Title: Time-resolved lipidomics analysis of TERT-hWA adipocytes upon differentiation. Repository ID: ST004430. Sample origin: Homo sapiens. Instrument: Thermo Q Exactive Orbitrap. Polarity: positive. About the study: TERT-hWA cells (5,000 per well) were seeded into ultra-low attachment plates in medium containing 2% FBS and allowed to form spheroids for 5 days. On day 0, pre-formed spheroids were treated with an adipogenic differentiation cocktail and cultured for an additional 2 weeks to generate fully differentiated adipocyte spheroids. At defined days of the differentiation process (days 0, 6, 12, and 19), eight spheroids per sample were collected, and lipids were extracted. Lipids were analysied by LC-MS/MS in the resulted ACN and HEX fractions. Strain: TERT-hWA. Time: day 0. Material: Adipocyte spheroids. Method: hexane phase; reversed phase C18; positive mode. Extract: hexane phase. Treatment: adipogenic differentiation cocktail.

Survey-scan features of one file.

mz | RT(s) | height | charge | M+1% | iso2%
316.285 | 62 | 4.1e4 | - | - | -
313.163 | 62 | 3.7e4 | - | - | -
453.399 | 62 | 3.6e4 | - | - | -
348.202 | 62 | 3.5e4 | - | - | -
271.154 | 62 | 2.9e4 | - | - | -
341.196 | 62 | 2.8e4 | - | - | -
416.266 | 62 | 2.8e4 | - | - | -
301.165 | 65 | 1.4e5 | - | - | -
346.223 | 65 | 1.1e5 | - | - | -
323.147 | 65 | 1.1e5 | - | - | -
316.777 | 65 | 7.5e4 | - | - | -
332.207 | 65 | 7.1e4 | - | - | -
297.170 | 65 | 6.1e4 | - | - | -
266.139 | 65 | 5.1e4 | - | - | -
374.736 | 65 | 4.2e4 | - | - | -
281.138 | 65 | 4.1e4 | - | - | -
426.678 | 65 | 3.5e4 | - | - | -
257.174 | 65 | 2.9e4 | - | - | -
484.636 | 65 | 2.8e4 | - | - | -
444.647 | 65 | 2.4e4 | - | - | -
340.794 | 68 | 1.3e5 | - | - | -
338.797 | 68 | 1.2e5 | - | - | -
456.711 | 68 | 9.8e4 | - | - | -
396.756 | 68 | 7.3e4 | - | - | -
382.694 | 68 | 7.1e4 | - | - | -
384.691 | 68 | 5.5e4 | - | - | -
308.763 | 68 | 5.1e4 | - | - | -
442.650 | 68 | 4.9e4 | - | - | -
322.738 | 68 | 4.9e4 | - | - | -
440.653 | 68 | 4.9e4 | - | - | -
326.732 | 68 | 4.7e4 | - | - | -
258.818 | 68 | 4.4e4 | 3 | 62 | -
342.790 | 68 | 4.2e4 | - | - | -
574.626 | 68 | 4.0e4 | - | - | -
366.807 | 68 | 3.8e4 | - | - | -
266.776 | 68 | 3.8e4 | - | - | -
466.667 | 68 | 3.7e4 | - | - | -
366.721 | 68 | 3.7e4 | - | - | -
558.567 | 68 | 3.3e4 | - | - | -
368.718 | 68 | 3.0e4 | - | - | -
264.780 | 68 | 2.9e4 | - | - | -
500.609 | 68 | 2.9e4 | - | - | -
386.688 | 68 | 2.7e4 | - | - | -
630.587 | 68 | 2.6e4 | - | - | -
556.570 | 68 | 2.5e4 | - | - | -
498.612 | 68 | 2.5e4 | - | - | -
745.759 | 68 | 2.3e4 | - | - | -
344.186 | 68 | 2.1e4 | - | - | -
286.202 | 70 | 1.3e5 | - | - | -
398.753 | 70 | 9.6e4 | - | - | -
324.735 | 70 | 8.5e4 | - | - | -
254.824 | 70 | 8.0e4 | - | - | -
454.714 | 70 | 6.3e4 | - | - | -
514.670 | 70 | 6.2e4 | - | - | -
400.749 | 70 | 5.3e4 | - | - | -
516.667 | 70 | 4.9e4 | - | - | -
326.233 | 70 | 4.7e4 | - | - | -
572.629 | 70 | 4.4e4 | - | - | -
380.697 | 70 | 4.4e4 | - | - | -
424.680 | 70 | 3.8e4 | - | - | -
306.766 | 70 | 3.2e4 | - | - | -
524.626 | 70 | 3.1e4 | - | - | -
348.752 | 70 | 3.0e4 | - | - | -
512.673 | 70 | 2.9e4 | - | - | -
632.584 | 70 | 2.6e4 | - | - | -
426.781 | 70 | 2.5e4 | - | - | -
576.622 | 70 | 2.4e4 | - | - | -
502.606 | 70 | 2.2e4 | - | - | -
410.705 | 70 | 2.2e4 | - | - | -
508.654 | 70 | 2.1e4 | - | - | -
582.584 | 70 | 2.1e4 | - | - | -
351.249 | 73 | 1.5e5 | - | - | -
314.233 | 73 | 1.5e5 | - | - | -
269.175 | 73 | 1.3e5 | - | - | -
282.835 | 73 | 1.2e5 | - | - | -
376.270 | 73 | 1.2e5 | - | - | -
314.780 | 73 | 1.1e5 | - | - | -
400.270 | 73 | 9.9e4 | - | - | -
256.821 | 73 | 9.2e4 | - | - | -
312.783 | 73 | 7.4e4 | - | - | -
257.138 | 73 | 6.1e4 | - | - | -
372.739 | 73 | 5.3e4 | - | - | -
321.242 | 73 | 5.3e4 | - | - | -
279.196 | 73 | 4.9e4 | - | - | -
406.711 | 73 | 3.1e4 | - | - | -
370.741 | 73 | 2.6e4 | - | - | -
434.692 | 73 | 2.5e4 | - | - | -
464.670 | 73 | 2.3e4 | - | - | -
376.733 | 73 | 2.0e4 | - | - | -
370.259 | 76 | 1.5e5 | - | - | -
316.249 | 76 | 8.9e4 | - | - | -
315.136 | 76 | 7.4e4 | - | - | -
324.275 | 76 | 7.4e4 | - | - | -
307.248 | 76 | 7.2e4 | - | - | -
372.275 | 76 | 7.1e4 | - | - | -
458.709 | 76 | 6.2e4 | - | - | -
430.697 | 76 | 5.2e4 | - | - | -
432.694 | 76 | 5.0e4 | - | - | -
408.708 | 76 | 3.6e4 | - | - | -
364.234 | 76 | 3.2e4 | - | - | -
352.233 | 76 | 2.9e4 | - | - | -
292.791 | 76 | 2.8e4 | - | - | -
374.766 | 76 | 2.8e4 | - | - | -
428.700 | 76 | 2.3e4 | - | - | -
460.706 | 76 | 2.2e4 | - | - | -
538.688 | 76 | 1.7e4 | - | - | -
325.201 | 78 | 1.1e5 | - | - | -
271.170 | 78 | 8.0e4 | - | - | -
402.286 | 78 | 6.3e4 | - | - | -
251.128 | 78 | 6.2e4 | - | - | -
374.254 | 78 | 3.2e4 | - | - | -
368.822 | 78 | 2.9e4 | - | - | -
285.185 | 78 | 2.9e4 | - | - | -
257.100 | 78 | 1.9e4 | - | - | -
253.180 | 81 | 1.4e5 | - | - | -
328.249 | 81 | 1.3e5 | - | - | -
283.191 | 81 | 1.1e5 | - | - | -
306.264 | 81 | 9.8e4 | - | - | -
414.286 | 81 | 7.3e4 | - | - | -
299.176 | 81 | 6.5e4 | - | - | -
265.180 | 81 | 5.5e4 | - | - | -
290.794 | 81 | 4.2e4 | - | - | -
358.260 | 81 | 2.9e4 | - | - | -
488.656 | 81 | 2.1e4 | - | - | -
292.151 | 81 | 2.1e4 | - | - | -
384.239 | 81 | 1.7e4 | - | - | -
316.212 | 84 | 9.0e4 | - | - | -
344.243 | 84 | 5.1e4 | - | - | -
323.185 | 84 | 3.0e4 | - | - | -
352.784 | 84 | 2.0e4 | - | - | -
506.743 | 84 | 1.6e4 | - | - | -
370.202 | 86 | 1.9e5 | 1 | 20 | -
280.838 | 86 | 1.8e5 | - | - | -
325.144 | 86 | 1.4e5 | - | - | -
304.300 | 86 | 1.2e5 | - | - | -
334.223 | 86 | 1.1e5 | - | - | -
341.137 | 86 | 8.8e4 | - | - | -
364.811 | 86 | 8.5e4 | - | - | -
424.766 | 86 | 4.1e4 | - | - | -
324.809 | 86 | 3.7e4 | - | - | -
480.729 | 86 | 3.3e4 | - | - | -
322.812 | 86 | 2.8e4 | - | - | -
382.768 | 86 | 2.5e4 | - | - | -
342.170 | 86 | 2.4e4 | - | - | -
328.820 | 86 | 2.1e4 | - | - | -
524.699 | 86 | 2.1e4 | - | - | -
266.212 | 89 | 1.8e5 | - | - | -
350.269 | 89 | 1.5e5 | - | - | -
498.395 | 89 | 1.3e5 | - | - | -
422.770 | 89 | 5.2e4 | - | - | -
302.154 | 89 | 4.0e4 | - | - | -
277.216 | 89 | 3.8e4 | - | - | -
287.200 | 89 | 3.4e4 | - | - | -
284.850 | 89 | 3.1e4 | - | - | -
432.725 | 89 | 2.7e4 | - | - | -
285.206 | 89 | 2.4e4 | - | - | -
378.301 | 92 | 1.3e5 | - | - | -
299.162 | 92 | 1.2e5 | - | - | -
364.285 | 92 | 1.0e5 | - | - | -
360.181 | 92 | 9.3e4 | - | - | -
308.223 | 92 | 8.9e4 | - | - | -
366.264 | 92 | 6.1e4 | - | - | -
273.862 | 92 | 4.6e4 | - | - | -
482.725 | 92 | 3.6e4 | - | - | -
386.291 | 92 | 3.3e4 | - | - | -
293.211 | 92 | 3.0e4 | - | - | -
342.829 | 92 | 2.9e4 | - | - | -
361.199 | 92 | 2.9e4 | - | - | -
310.238 | 92 | 2.5e4 | - | - | -
266.850 | 92 | 1.9e4 | - | - | -
286.949 | 92 | 1.8e4 | - | - | -
416.302 | 92 | 1.7e4 | - | - | -
354.228 | 95 | 1.6e5 | - | - | -
337.201 | 95 | 1.5e5 | - | - | -
290.285 | 95 | 5.7e4 | - | - | -
392.796 | 95 | 3.0e4 | - | - | -
365.816 | 95 | 2.2e4 | - | - | -
326.823 | 95 | 2.1e4 | - | - | -
313.285 | 95 | 2.1e4 | - | - | -
440.727 | 95 | 1.7e4 | - | - | -
289.178 | 97 | 9.9e4 | - | - | -
378.322 | 97 | 7.7e4 | - | - | -
265.217 | 97 | 6.3e4 | - | - | -
313.238 | 97 | 5.4e4 | - | - | -
310.275 | 97 | 3.6e4 | - | - | -
294.243 | 97 | 3.5e4 | - | - | -
340.285 | 97 | 2.8e4 | - | - | -
268.865 | 97 | 2.5e4 | - | - | -
281.211 | 97 | 2.4e4 | - | - | -
450.755 | 97 | 2.0e4 | - | - | -
258.243 | 97 | 1.9e4 | - | - | -
351.100 | 100 | 1.7e5 | - | - | -
251.201 | 100 | 9.1e4 | - | - | -
356.280 | 100 | 7.2e4 | - | - | -
330.170 | 100 | 5.9e4 | - | - | -
368.316 | 100 | 2.8e4 | - | - | -
384.311 | 100 | 2.6e4 | - | - | -
264.853 | 100 | 2.1e4 | - | - | -
529.383 | 103 | 6.5e4 | 2 | 60 | -
343.259 | 103 | 4.9e4 | - | - | -
